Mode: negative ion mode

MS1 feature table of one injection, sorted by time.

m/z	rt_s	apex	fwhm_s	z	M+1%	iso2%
655.409	921	9.1e0	4	-	-	-
109.938	921	7.1e0	4	-	-	-
183.847	921	9.1e0	7	-	-	-
102.938	922	1.6e1	4	-	-	-
135.892	922	1.4e1	4	-	-	-
666.028	922	9.1e0	4	-	-	-
300.777	922	7.1e0	5	-	-	-
168.837	922	7.0e0	4	-	-	-
713.167	923	3.0e1	13	-	-	-
490.633	923	9.1e0	5	-	-	-
208.824	924	2.4e1	13	-	-	-
184.862	924	1.5e1	3	-	-	-
274.788	925	3.0e1	6	-	-	-
707.459	925	2.1e1	7	-	-	-
145.923	925	9.9e0	5	-	-	-
406.266	926	2.7e1	12	-	-	-
102.930	926	2.0e1	4	-	-	-
290.770	926	1.2e1	5	-	-	-
169.870	926	1.2e1	7	-	-	-
222.835	926	9.1e0	4	-	-	-
101.928	927	3.6e1	22	-	-	-
113.924	927	3.6e1	39	-	-	-
201.852	927	2.8e1	12	-	-	-
585.357	927	1.8e1	4	-	-	-
714.174	927	1.7e1	5	-	-	-
339.194	928	1.6e1	7	-	-	-
308.750	929	2.8e1	5	-	-	-
683.455	929	2.0e1	5	-	-	-
472.650	929	7.2e0	7	-	-	-
492.105	929	1.1e1	4	-	-	-
293.173	930	4.1e1	7	-	-	-
390.688	930	1.0e1	4	-	-	-
218.854	930	8.0e0	5	-	-	-
854.449	930	6.1e0	4	-	-	-
310.743	931	1.6e1	3	-	-	-
263.166	931	1.5e1	3	-	-	-
691.510	931	9.6e0	3	-	-	-
201.858	932	2.3e1	4	-	-	-
197.854	932	1.8e1	6	-	-	-
144.922	933	3.6e1	6	-	-	-
476.195	933	1.4e1	4	-	-	-
339.204	933	1.5e1	3	-	-	-
132.865	933	1.0e1	5	-	-	-
627.435	934	2.3e1	6	-	-	-
926.252	934	1.6e1	6	-	-	-
290.774	934	1.2e1	6	-	-	-
316.771	934	1.4e1	4	-	-	-
195.811	934	8.1e0	5	-	-	-
485.280	935	3.4e1	8	-	-	-
275.789	935	1.3e1	3	-	-	-
234.818	936	3.7e1	6	-	-	-
390.680	936	1.2e1	6	-	-	-
299.778	936	1.2e1	3	-	-	-
102.930	938	1.9e1	6	-	-	-
125.898	938	1.2e1	9	-	-	-
114.931	938	3.0e1	3	-	-	-
273.781	938	1.2e1	3	-	-	-
339.192	939	2.1e1	6	-	-	-
805.526	939	1.0e1	3	-	-	-
667.500	939	8.1e0	5	-	-	-
316.777	940	1.2e1	4	-	-	-
145.926	940	1.0e1	4	-	-	-
406.688	941	9.1e0	5	-	-	-
692.512	941	8.1e0	10	-	-	-
135.902	941	9.0e0	5	-	-	-
136.892	942	3.9e1	6	-	-	-
406.270	942	3.2e1	9	-	-	-
926.206	942	1.8e1	4	-	-	-
492.108	942	1.3e1	6	-	-	-
172.861	942	1.3e1	6	-	-	-
120.897	942	1.2e1	4	-	-	-
109.937	942	9.1e0	9	-	-	-
184.864	943	2.4e1	6	-	-	-
210.818	943	1.3e1	5	-	-	-
214.852	944	9.1e0	5	-	-	-
325.177	944	3.9e1	16	-	-	-
263.160	945	2.1e1	5	-	-	-
715.166	945	8.1e0	3	-	-	-
206.821	945	4.8e0	5	-	-	-
272.786	945	1.9e1	3	-	-	-
118.900	945	1.5e1	4	-	-	-
185.857	945	1.0e1	4	-	-	-
150.888	945	8.1e0	4	-	-	-
136.889	946	3.8e1	23	-	-	-
176.850	946	1.2e1	5	-	-	-
114.935	947	2.8e1	3	-	-	-
118.924	947	2.2e1	4	-	-	-
707.436	947	1.8e1	7	-	-	-
218.825	947	1.8e1	6	-	-	-
488.616	947	1.0e1	5	-	-	-
238.827	947	7.1e0	4	-	-	-
160.837	947	6.3e0	7	-	-	-
681.420	947	2.2e1	6	-	-	-
102.931	947	1.7e1	5	-	-	-
481.324	947	1.4e1	4	-	-	-
126.925	948	7.1e0	6	-	-	-
667.500	949	8.1e0	5	-	-	-
928.224	949	6.1e0	4	-	-	-
925.202	949	2.9e1	3	-	-	-
356.154	949	2.5e1	4	-	-	-
135.897	949	1.8e1	6	-	-	-
492.096	949	1.4e1	4	-	-	-
667.481	949	9.1e0	9	-	-	-
118.897	949	8.1e0	3	-	-	-
113.923	950	3.5e1	10	-	-	-
427.157	950	1.5e1	8	-	-	-
657.410	950	9.1e0	4	-	-	-
409.271	951	2.3e1	7	-	-	-
299.260	951	1.4e1	5	-	-	-
214.857	951	9.1e0	6	-	-	-
243.786	951	6.1e0	6	-	-	-
102.936	951	2.9e1	5	-	-	-
485.282	952	3.7e1	6	-	-	-
136.892	953	3.8e1	4	-	-	-
406.270	953	3.5e1	10	-	-	-
184.864	953	3.1e1	11	-	-	-
308.748	953	2.1e1	5	-	-	-
219.837	953	1.4e1	3	-	-	-
715.156	953	1.4e1	4	-	-	-
263.158	954	2.0e1	5	-	-	-
926.210	954	2.0e1	3	-	-	-
274.783	955	2.6e1	9	-	-	-
684.450	955	1.6e1	4	-	-	-
162.839	955	1.3e1	5	-	-	-
197.807	955	2.6e1	7	-	-	-
486.277	955	1.2e1	4	-	-	-
169.877	955	1.1e1	7	-	-	-
183.857	956	1.3e1	4	-	-	-
308.744	956	2.1e1	4	-	-	-
123.903	957	1.3e1	5	-	-	-
408.668	957	1.0e1	5	-	-	-
219.841	958	1.2e1	4	-	-	-
406.263	958	3.1e1	5	-	-	-
681.472	958	2.3e1	5	-	-	-
684.470	958	1.4e1	4	-	-	-
407.248	958	1.3e1	3	-	-	-
241.795	958	8.1e0	5	-	-	-
198.861	959	1.6e1	4	-	-	-
499.360	960	2.1e1	4	-	-	-
114.931	960	3.1e1	17	-	-	-
274.781	960	2.0e1	6	-	-	-
667.495	960	8.1e0	3	-	-	-
925.204	961	2.4e1	4	-	-	-
160.841	961	1.6e1	5	-	-	-
311.165	961	1.3e1	4	-	-	-
197.804	961	2.5e1	6	-	-	-
208.821	961	1.7e1	11	-	-	-
407.263	962	1.6e1	3	-	-	-
144.920	962	3.5e1	38	-	-	-
521.318	962	1.1e1	6	-	-	-
210.823	962	9.1e0	5	-	-	-
406.257	964	3.5e1	5	-	-	-
486.279	964	1.5e1	6	-	-	-
283.789	964	1.3e1	6	-	-	-
492.099	964	1.0e1	3	-	-	-
173.865	964	1.0e1	8	-	-	-
272.789	965	2.2e1	6	-	-	-
681.432	965	2.0e1	6	-	-	-
387.693	966	8.1e0	3	-	-	-
164.839	966	8.1e0	4	-	-	-
925.193	967	2.6e1	5	-	-	-
189.853	967	9.1e0	5	-	-	-
169.873	967	1.1e1	3	-	-	-
481.329	968	1.8e1	5	-	-	-
183.852	968	1.3e1	9	-	-	-
109.937	968	6.1e0	4	-	-	-
136.887	969	4.0e1	7	-	-	-
325.184	969	3.9e1	7	-	-	-
293.170	969	3.2e1	13	-	-	-
926.218	969	1.4e1	5	-	-	-
339.201	969	1.3e1	6	-	-	-
182.980	969	9.4e0	7	-	-	-
123.902	969	7.1e0	11	-	-	-
136.893	970	3.3e1	6	-	-	-
1001.232	970	1.4e1	6	-	-	-
433.325	971	1.3e1	6	-	-	-
172.860	971	7.1e0	4	-	-	-
184.862	972	2.3e1	10	-	-	-
118.930	972	1.3e1	4	-	-	-
687.486	972	1.2e1	3	-	-	-
499.372	972	1.0e1	6	-	-	-
723.508	972	8.8e0	4	-	-	-
162.837	972	2.1e1	8	-	-	-
154.945	972	8.1e0	4	-	-	-
691.514	973	1.5e1	5	-	-	-
114.932	973	2.0e1	4	-	-	-
118.898	973	1.8e1	5	-	-	-
145.924	974	9.0e0	5	-	-	-
265.148	974	6.1e0	4	-	-	-
481.333	975	3.1e1	5	-	-	-
713.459	975	7.1e0	4	-	-	-
184.859	975	2.4e1	3	-	-	-
199.801	975	2.0e1	6	-	-	-
299.762	976	1.2e1	4	-	-	-
160.910	976	4.1e0	4	-	-	-
697.446	976	1.3e1	5	-	-	-
925.205	977	2.5e1	5	-	-	-
263.159	977	2.2e1	2	-	-	-
627.422	977	1.9e1	5	-	-	-
153.868	977	9.8e0	8	-	-	-
